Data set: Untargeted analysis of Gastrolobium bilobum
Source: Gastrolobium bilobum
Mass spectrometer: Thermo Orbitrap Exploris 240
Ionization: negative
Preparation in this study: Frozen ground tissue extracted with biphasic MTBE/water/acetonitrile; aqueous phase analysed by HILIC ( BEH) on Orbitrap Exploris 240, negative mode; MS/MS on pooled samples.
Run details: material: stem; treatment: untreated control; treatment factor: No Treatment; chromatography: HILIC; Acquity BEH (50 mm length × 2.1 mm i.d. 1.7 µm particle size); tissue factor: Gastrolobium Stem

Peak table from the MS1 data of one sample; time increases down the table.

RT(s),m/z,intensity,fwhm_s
127,371.119,2.0e5,1
127,68.996,1.2e5,1
127,225.062,1.1e5,1
127,260.047,8.6e4,2
127,197.963,7.8e4,2
127,145.062,3.5e5,1
127,359.107,9.6e4,1
127,281.037,8.9e4,1
127,289.040,8.8e4,2
127,207.051,1.3e5,4
127,194.989,6.8e4,3
127,313.031,1.8e5,1
127,305.013,8.6e4,3
127,180.973,7.3e4,2
127,288.955,2.3e5,3
127,68.996,1.2e5,1
127,277.037,1.1e5,2
127,381.018,8.1e4,1
127,143.952,7.5e4,2
127,82.972,5.8e4,3
127,377.028,5.8e4,1
128,390.870,2.5e5,2
128,172.023,2.2e5,1
128,231.947,1.0e5,4
128,248.922,7.0e4,1
128,365.021,7.0e4,2
128,189.040,6.0e4,2
128,217.992,4.7e4,1
128,104.035,4.9e5,1
128,318.081,2.2e5,1
128,332.986,1.3e5,2
128,231.916,9.3e4,2
128,203.960,6.4e4,1
128,189.013,5.5e4,1
128,255.055,4.5e4,1
128,240.010,7.3e4,1
128,175.942,7.3e4,4
128,414.011,6.1e4,1
128,408.881,4.5e4,2
128,243.035,1.6e5,1
128,258.071,6.1e4,1
128,329.990,4.6e4,1
128,175.047,5.2e5,1
128,132.041,1.9e5,1
128,367.111,1.8e5,1
128,357.104,1.0e5,2
128,391.871,8.5e4,5
128,327.093,6.7e4,2
128,325.078,3.2e5,1
128,329.083,2.2e5,1
128,287.050,6.5e4,1
128,297.030,6.0e4,1
129,113.036,1.2e5,1
129,517.060,8.2e4,1
129,229.023,6.9e4,1
129,267.953,6.5e4,2
129,210.070,5.7e4,2
129,263.100,5.5e5,1
129,315.042,2.4e5,1
129,439.117,2.2e5,1
129,317.010,1.6e5,2
129,115.004,1.6e5,2
129,227.055,1.0e5,2
129,189.005,8.1e4,2
129,105.019,8.1e4,1
129,353.069,4.8e5,1
129,147.030,3.9e5,1
129,363.025,2.2e5,1
129,216.024,1.6e5,2
129,317.980,1.3e5,1
129,251.005,1.1e5,1
129,507.105,9.2e4,1
129,388.022,8.4e4,1
129,339.961,7.5e4,1
129,273.020,6.9e4,3
129,116.929,6.6e4,5
129,404.028,6.1e4,1
129,345.092,5.2e5,2
129,473.162,1.2e5,1
129,68.996,1.2e5,1
129,227.058,1.1e5,7
129,301.056,7.1e4,1
129,421.057,5.9e4,2
129,413.079,1.0e5,2
129,671.303,9.7e4,1
129,135.030,9.0e4,5
129,267.021,2.6e5,2
129,405.041,5.2e4,1
129,399.972,7.2e4,3
129,448.031,6.9e4,4
129,129.019,5.4e4,4
130,68.996,1.1e5,1
130,230.971,8.3e4,2
130,335.009,6.6e4,1
130,273.979,1.7e5,1
130,173.926,4.8e4,2
130,300.081,1.2e5,1
130,414.010,6.5e4,1
130,189.040,5.0e4,1
130,331.984,6.1e5,2
